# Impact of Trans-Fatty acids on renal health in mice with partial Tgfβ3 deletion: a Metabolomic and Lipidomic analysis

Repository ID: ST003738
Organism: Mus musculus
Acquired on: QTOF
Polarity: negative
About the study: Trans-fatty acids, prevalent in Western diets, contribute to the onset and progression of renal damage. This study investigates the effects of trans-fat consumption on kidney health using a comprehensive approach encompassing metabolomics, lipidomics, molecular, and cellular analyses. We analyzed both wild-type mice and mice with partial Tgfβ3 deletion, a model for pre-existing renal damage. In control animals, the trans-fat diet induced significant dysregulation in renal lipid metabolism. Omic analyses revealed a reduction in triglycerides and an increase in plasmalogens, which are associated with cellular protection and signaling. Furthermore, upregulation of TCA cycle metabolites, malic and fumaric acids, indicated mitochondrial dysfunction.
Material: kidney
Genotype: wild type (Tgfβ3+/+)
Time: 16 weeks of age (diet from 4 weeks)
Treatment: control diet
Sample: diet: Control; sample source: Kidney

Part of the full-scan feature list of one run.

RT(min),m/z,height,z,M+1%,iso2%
14.76,951.483,1.3e3,1,59,-
14.76,164.895,1.0e3,-,-,-
14.76,1005.520,1.0e3,-,-,-
14.77,728.523,1.4e3,-,-,-
14.77,797.529,1.3e3,-,-,-
14.77,307.856,1.2e3,-,-,-
14.77,188.949,9.6e2,-,-,-
14.77,818.067,9.0e2,1,73,-
14.79,847.441,1.4e3,1,62,-
14.79,352.870,9.6e2,-,-,-
14.81,912.554,1.4e3,-,-,-
14.81,1004.044,1.3e3,2,122,-
14.81,161.894,1.0e3,-,-,-
14.81,1027.529,9.1e2,-,-,-
14.82,734.500,1.2e3,-,-,-
14.82,158.893,9.2e2,-,-,-
14.82,128.933,8.9e2,-,-,-
14.84,820.506,1.6e3,-,-,-
14.84,817.576,1.6e3,-,-,-
14.84,968.103,1.5e3,-,-,-
14.84,352.860,1.2e3,-,-,-
14.84,903.584,9.1e2,-,-,-
14.86,784.506,3.2e3,-,-,-
14.86,977.531,2.0e3,1,48,-
14.86,817.512,1.4e3,-,-,-
14.86,244.973,9.4e2,-,-,-
14.87,936.433,1.8e3,1,46,-
14.87,303.233,1.5e3,-,-,-
14.87,822.438,1.0e3,1,66,-
14.87,885.486,1.0e3,-,-,-
14.89,926.491,2.2e3,-,-,-
14.89,852.478,1.6e3,-,-,-
14.89,935.429,1.2e3,-,-,-
14.89,994.472,9.5e2,1,74,-
14.91,853.469,1.3e3,1,60,-
14.92,816.573,2.5e3,-,-,-
14.92,785.514,1.4e3,1,47,-
14.96,902.584,1.3e3,-,-,-
14.97,984.503,1.6e3,-,-,-
14.97,950.555,9.6e2,-,-,-
